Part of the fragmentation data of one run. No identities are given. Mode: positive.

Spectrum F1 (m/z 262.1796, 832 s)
mz,intensity
121.0641,4
122.0598,3
123.0453,5
173.0926,5
174.0722,6
189.0960,4
205.1005,7
220.1273,4
245.1528,5
262.1806,100

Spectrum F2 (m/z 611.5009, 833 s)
mz,intensity
87.0452,4
198.1301,4
268.2991,14
471.3701,4
590.6255,4
608.5091,4
608.6339,7
609.3436,9
609.4873,11
611.5032,100

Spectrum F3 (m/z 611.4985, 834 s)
mz,intensity
165.0944,5
194.0766,4
263.1663,5
268.2967,11
608.4683,4
608.6387,8
609.3438,8
609.4869,16
609.6327,6
611.5018,100

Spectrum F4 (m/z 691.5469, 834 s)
mz,intensity
133.0873,2
415.2867,3
462.5479,2
643.4418,2
688.5186,3
688.5633,4
689.4521,6
689.5136,3
689.5977,2
691.5447,100

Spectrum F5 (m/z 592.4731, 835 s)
mz,intensity
202.1227,11
216.1360,4
263.2361,6
548.4104,9
549.4138,7
571.5259,4
576.4411,36
577.4399,16
590.4770,22
592.4728,100

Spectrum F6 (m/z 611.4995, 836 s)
mz,intensity
204.0995,5
263.1580,30
268.3026,14
313.2757,9
397.3387,7
398.3439,5
609.3427,10
609.4789,13
609.6447,5
611.5008,100

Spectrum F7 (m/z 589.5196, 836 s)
mz,intensity
188.1045,32
195.1375,17
202.1231,52
217.1431,24
294.1102,17
548.4091,30
576.4423,100
577.4465,51
586.4641,20
587.5244,50

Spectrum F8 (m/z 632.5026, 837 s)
mz,intensity
202.1229,17
216.1360,10
268.2979,10
324.1505,11
562.4617,12
590.4554,14
616.4683,17
629.5182,10
630.4794,15
632.5040,100

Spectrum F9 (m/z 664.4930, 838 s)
mz,intensity
201.1480,20
202.1225,19
206.0841,17
616.4717,21
618.4482,14
646.4766,16
661.5283,27
662.4416,18
662.5109,32
664.4894,100

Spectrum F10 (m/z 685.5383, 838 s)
mz,intensity
109.0998,17
117.0891,17
203.1252,14
300.2843,13
313.2697,52
356.3141,13
431.2691,17
665.4451,14
682.5219,19
685.5405,100

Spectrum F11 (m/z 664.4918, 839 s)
mz,intensity
151.0766,14
202.1214,45
495.2627,22
551.3403,18
618.4570,16
646.4832,13
647.4472,13
661.5254,17
662.4973,13
664.4939,100

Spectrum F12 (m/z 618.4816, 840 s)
mz,intensity
202.1203,9
259.1677,6
334.1402,6
574.4205,12
600.4427,8
602.4404,8
603.4415,7
615.5347,31
616.4650,13
618.4827,100

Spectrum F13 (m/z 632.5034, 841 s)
mz,intensity
109.1015,18
187.1525,18
188.1082,29
307.2595,37
347.2665,21
417.3679,18
616.4860,24
629.5108,28
630.4904,43
632.4976,100

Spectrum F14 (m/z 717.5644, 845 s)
mz,intensity
87.0444,4
157.1196,2
184.0720,3
313.2787,3
575.4973,3
663.4540,3
697.5460,5
714.5401,3
715.5577,10
717.5636,100

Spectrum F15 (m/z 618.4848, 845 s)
mz,intensity
188.1074,11
202.1216,13
217.1423,7
600.4507,10
602.4622,23
603.4704,13
615.5439,19
616.4321,12
616.5055,15
618.4853,100

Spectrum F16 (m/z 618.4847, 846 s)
mz,intensity
202.1216,17
217.1520,4
323.2520,8
602.4498,17
603.4545,6
615.5331,13
616.4387,6
616.4840,5
616.5349,7
618.4860,100

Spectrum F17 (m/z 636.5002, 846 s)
mz,intensity
178.1212,9
190.0869,8
202.1218,16
216.1371,14
416.3534,16
417.3541,7
562.4555,6
633.5029,32
634.5015,11
636.4962,100

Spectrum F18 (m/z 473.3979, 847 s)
mz,intensity
83.0855,5
149.0966,12
165.0902,36
195.1006,5
207.0999,100
208.1060,6
430.3714,5
471.2883,10
471.3262,44
473.3999,65

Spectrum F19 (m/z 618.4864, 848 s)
mz,intensity
202.1177,8
217.1433,6
232.1319,8
277.2171,9
602.4519,14
603.4432,7
615.5244,10
616.4803,9
616.5742,5
618.4877,100

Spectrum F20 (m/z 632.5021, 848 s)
mz,intensity
149.0942,21
151.0745,21
201.1134,69
202.1196,32
216.1393,62
217.1470,38
415.3569,25
629.5038,25
630.4998,37
632.4996,100

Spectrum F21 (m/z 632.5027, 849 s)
mz,intensity
151.0733,17
201.1130,34
202.1207,17
216.1375,100
217.1437,30
218.1510,10
415.3528,19
629.5167,11
630.4958,27
632.5047,67

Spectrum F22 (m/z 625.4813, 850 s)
mz,intensity
123.1135,9
338.1908,8
345.2420,13
349.1778,13
372.0649,9
399.3192,11
615.4630,11
622.0336,17
623.3687,11
625.4803,100

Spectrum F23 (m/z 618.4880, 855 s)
mz,intensity
293.1014,5
294.1107,12
295.1176,7
308.1277,14
364.1918,4
392.2209,6
602.4584,5
603.4537,4
616.4748,5
618.4885,100

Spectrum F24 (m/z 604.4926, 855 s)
mz,intensity
204.1041,4
293.1430,4
321.1303,5
322.1454,6
347.2580,6
516.3469,3
587.4344,4
601.4719,8
602.4586,44
604.4929,100

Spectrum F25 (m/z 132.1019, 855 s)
mz,intensity
86.0948,100
87.0987,9
88.0084,21
90.9767,15
115.9637,10
118.9674,10
121.9659,53
132.1032,96

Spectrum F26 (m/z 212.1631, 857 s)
mz,intensity
81.0679,19
97.1012,17
125.9235,27
130.0844,100
152.1003,9
152.1438,17
153.1624,16
167.0595,25
170.1919,85
212.1645,89

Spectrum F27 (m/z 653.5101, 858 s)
mz,intensity
236.2309,4
275.1605,3
278.2887,3
375.2920,5
434.3557,4
632.5008,4
650.4769,5
650.5369,3
651.4920,5
653.5124,100

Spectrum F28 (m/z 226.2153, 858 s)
mz,intensity
116.9755,10
117.9786,14
143.1157,6
144.0979,7
161.9639,18
167.1781,8
170.1516,8
184.9851,13
185.9827,4
226.2167,100

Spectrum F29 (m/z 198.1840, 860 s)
mz,intensity
112.0735,11
156.1740,24
183.1390,7
198.1854,100

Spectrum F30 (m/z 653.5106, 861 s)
mz,intensity
117.0930,1
236.2323,1
273.1932,1
329.1461,1
345.2422,1
505.3273,1
650.4464,1
651.4336,1
651.4976,4
653.5130,100

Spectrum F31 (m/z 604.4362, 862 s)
mz,intensity
176.0704,22
188.0708,16
561.4156,10
562.4211,8
576.4419,29
577.4517,13
601.5209,7
601.5773,9
602.4560,43
604.4362,100

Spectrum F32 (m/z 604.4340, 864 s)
mz,intensity
138.0634,8
177.0903,12
282.2821,12
402.3479,29
474.2952,8
576.4434,11
601.5671,35
602.4590,35
602.5708,9
604.4330,100

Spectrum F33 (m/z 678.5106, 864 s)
mz,intensity
163.1093,33
165.0922,35
429.3719,85
430.3757,39
496.3221,27
537.4830,100
538.4869,28
675.4570,38
675.5905,27
678.5122,77

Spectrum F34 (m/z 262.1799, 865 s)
mz,intensity
83.0861,2
111.0798,4
143.0788,3
161.0973,4
189.0678,3
189.0882,6
205.1205,5
227.1405,4
246.1564,4
262.1818,100

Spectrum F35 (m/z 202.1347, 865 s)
mz,intensity
120.0567,100
122.0572,14
123.1142,12
124.0738,12
133.9721,16
143.0839,18
161.0952,9
177.9745,9
179.9787,21
202.1364,51

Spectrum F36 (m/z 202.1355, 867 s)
mz,intensity
82.9443,7
120.0577,100
121.0617,8
133.9753,14
135.9871,9
142.0889,7
143.0789,6
161.0928,5
202.1342,24

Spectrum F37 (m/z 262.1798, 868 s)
mz,intensity
82.0648,3
90.9769,3
122.0589,3
132.9895,3
148.0882,4
160.1068,3
161.0993,3
189.0861,3
192.1397,4
262.1809,100

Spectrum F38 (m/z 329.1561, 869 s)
mz,intensity
83.0835,7
121.0696,9
181.0779,8
207.1224,16
236.8842,8
263.8853,10
283.7410,9
301.1525,8
327.1681,12
329.1592,100

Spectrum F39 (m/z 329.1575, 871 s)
mz,intensity
83.0110,8
85.1007,10
97.0592,8
166.0965,9
197.0563,9
230.8909,11
262.8970,8
263.8860,7
327.1432,7
329.1578,100

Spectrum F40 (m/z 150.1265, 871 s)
mz,intensity
91.0519,11
119.0866,12
150.1269,100

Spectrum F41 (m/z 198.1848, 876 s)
mz,intensity
83.0855,16
98.0945,5
112.0743,3
116.1048,4
139.1495,5
140.0686,4
156.1758,42
157.1823,7
198.1859,100

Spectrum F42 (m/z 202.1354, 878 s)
mz,intensity
83.0490,2
95.0841,3
97.0631,2
120.0570,100
121.0604,3
122.0522,11
150.9758,4
177.9539,2
184.0938,2
202.1346,50

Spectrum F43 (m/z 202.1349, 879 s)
mz,intensity
120.0571,100
122.0538,12
137.9658,6
141.9432,3
142.1601,3
153.8870,4
155.9757,9
167.0976,4
177.9795,5
202.1348,73

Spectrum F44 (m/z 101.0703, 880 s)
mz,intensity
89.0023,10
98.0076,16
101.0712,100

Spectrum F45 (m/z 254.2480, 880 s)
mz,intensity
97.0978,13
113.1300,5
143.1228,5
184.8872,4
195.2075,5
212.2392,43
213.2338,5
214.2427,6
237.9928,4
254.2496,100

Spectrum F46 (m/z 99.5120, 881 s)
mz,intensity
77.9977,16
87.0035,35
88.0044,69
89.0035,38
96.0107,18
97.0098,100

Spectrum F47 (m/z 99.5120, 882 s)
mz,intensity
77.9975,15
78.9979,26
87.0035,52
88.0046,53
89.0027,27
92.9494,8
93.0023,17
96.0014,11
97.0080,100
98.0049,23

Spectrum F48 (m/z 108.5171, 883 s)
mz,intensity
78.0029,16
85.0051,13
87.0033,100
88.0037,10
94.0107,9
96.0103,53
97.0105,10
98.0124,53
99.9508,13
105.0182,13

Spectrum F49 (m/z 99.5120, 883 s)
mz,intensity
77.9985,5
79.9943,5
83.9988,6
87.0048,26
88.0029,27
89.0010,10
89.9501,8
96.0080,19
97.0086,100
98.0072,10

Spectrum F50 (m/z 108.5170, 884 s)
mz,intensity
77.9988,18
84.9614,7
87.0049,99
89.9034,12
95.0095,12
96.0092,100
98.0143,62
98.0888,16

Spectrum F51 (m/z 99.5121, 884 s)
mz,intensity
77.9970,6
78.9970,8
87.0040,59
88.0050,39
89.0015,15
91.9548,9
96.0085,72
97.0098,100
98.0028,10

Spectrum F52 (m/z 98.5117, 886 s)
mz,intensity
87.0051,100
88.0050,22
88.9505,6
95.0120,20
96.0098,96
97.0078,27

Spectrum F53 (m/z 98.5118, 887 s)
mz,intensity
77.9959,7
86.0076,12
87.0044,73
87.9785,8
88.0046,6
89.0071,7
92.9986,6
94.0076,8
96.0088,100
97.0080,12

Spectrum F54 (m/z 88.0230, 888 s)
mz,intensity
77.9968,23
85.0033,29
86.0080,100

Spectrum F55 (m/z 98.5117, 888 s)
mz,intensity
76.9994,3
77.9953,6
86.0049,3
87.0043,100
88.0031,10
90.9463,4
95.0103,5
96.0086,100
96.0320,3
97.0078,9

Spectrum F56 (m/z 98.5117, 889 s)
mz,intensity
77.9980,13
86.0064,13
87.0036,98
87.1231,3
90.0086,3
90.9435,6
95.0106,8
95.8821,3
96.0090,100
97.0085,14

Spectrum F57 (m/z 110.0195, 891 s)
mz,intensity
77.9980,7
86.0064,6
87.0038,100
95.0115,4
96.0091,77
98.0138,8
99.0127,32
105.0144,7
106.0145,5
110.0179,4

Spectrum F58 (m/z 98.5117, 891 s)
mz,intensity
74.9549,2
78.0001,4
87.0038,89
88.0075,2
90.9471,6
95.0137,8
96.0089,100
96.9951,2

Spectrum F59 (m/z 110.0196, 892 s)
mz,intensity
77.9985,14
86.0054,3
87.0037,100
95.0121,3
96.0091,71
98.0155,6
99.0128,32
99.9462,5
105.0149,9
108.0175,3

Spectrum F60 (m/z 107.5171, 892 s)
mz,intensity
86.0080,25
87.0040,100
88.9540,25
89.9395,33
95.0109,75
97.9527,51
97.9903,20
98.0136,34
104.0152,33
105.0402,37

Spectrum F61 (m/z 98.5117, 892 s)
mz,intensity
77.9987,9
82.9948,2
86.0057,14
87.0041,100
87.0667,2
87.0968,3
90.9463,4
95.0108,8
96.0086,92
97.0100,5

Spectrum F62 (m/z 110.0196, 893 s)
mz,intensity
77.9993,9
86.0061,3
87.0042,100
95.0101,8
96.0091,58
97.0085,3
98.0139,10
99.0127,34
100.0151,2
105.0147,7

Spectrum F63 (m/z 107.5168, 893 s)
mz,intensity
77.0020,71
86.0061,100
90.9461,63

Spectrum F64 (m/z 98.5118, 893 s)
mz,intensity
77.9998,10
86.0062,10
87.0039,90
90.9461,10
95.0115,4
96.0092,100
97.0088,4

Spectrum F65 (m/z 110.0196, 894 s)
mz,intensity
77.9997,12
86.0070,5
87.0040,100
90.9480,4
96.0092,78
97.0116,3
98.0147,7
99.0127,26
99.9469,3
105.0140,7

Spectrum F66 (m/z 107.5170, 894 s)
mz,intensity
77.0007,24
77.9971,29
82.9946,24
86.0041,24
95.0120,100
96.0098,24
97.9518,13

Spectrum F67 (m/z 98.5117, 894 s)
mz,intensity
77.9982,7
83.0839,2
86.0068,16
87.0036,100
87.0674,2
90.9474,10
95.0108,10
96.0086,92
96.9952,2

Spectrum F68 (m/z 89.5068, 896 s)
mz,intensity
77.9990,6
86.0072,9
87.0038,100

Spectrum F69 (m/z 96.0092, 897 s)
mz,intensity
76.9985,4
77.9998,7
81.9366,3
86.0073,26
87.0039,100
90.9481,6
93.0175,2
96.0091,74

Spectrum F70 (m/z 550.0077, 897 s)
mz,intensity
115.9588,15
133.9704,9
525.9999,7
526.9915,100
527.4899,18
527.9871,8
537.5049,5
538.4996,81
538.9973,18
539.4934,6

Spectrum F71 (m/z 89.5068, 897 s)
mz,intensity
77.9997,10
86.0070,5
87.0037,100
88.0033,2

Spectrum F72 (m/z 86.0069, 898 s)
mz,intensity
77.0028,19
81.9362,21
86.0061,100

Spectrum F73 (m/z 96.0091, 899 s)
mz,intensity
77.0025,4
78.0004,9
82.9977,5
86.0065,19
87.0042,100
90.9465,10
96.0093,47

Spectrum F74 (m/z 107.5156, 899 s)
mz,intensity
78.0000,8
86.0070,16
87.0039,100
90.9458,8
95.0106,13
96.0090,49
99.0152,8
99.9474,17
100.9439,5
105.0136,6

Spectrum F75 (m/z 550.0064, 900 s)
mz,intensity
115.9589,19
133.9686,25
184.9507,8
526.0002,10
526.9911,100
527.4915,23
528.0010,7
537.5049,7
538.4991,99
539.0018,16

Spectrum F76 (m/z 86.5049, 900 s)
mz,intensity
74.9433,19
77.9968,21
82.9964,14
84.9603,100

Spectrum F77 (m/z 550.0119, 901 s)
mz,intensity
115.9590,12
133.9690,14
526.9921,100
527.4919,28
527.9996,6
537.5027,8
538.4991,80
539.0004,26
539.4991,8
545.9559,6

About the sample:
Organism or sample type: Mus musculus
Acquired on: maXis
This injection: health: autism spectrum disorder model
Dataset: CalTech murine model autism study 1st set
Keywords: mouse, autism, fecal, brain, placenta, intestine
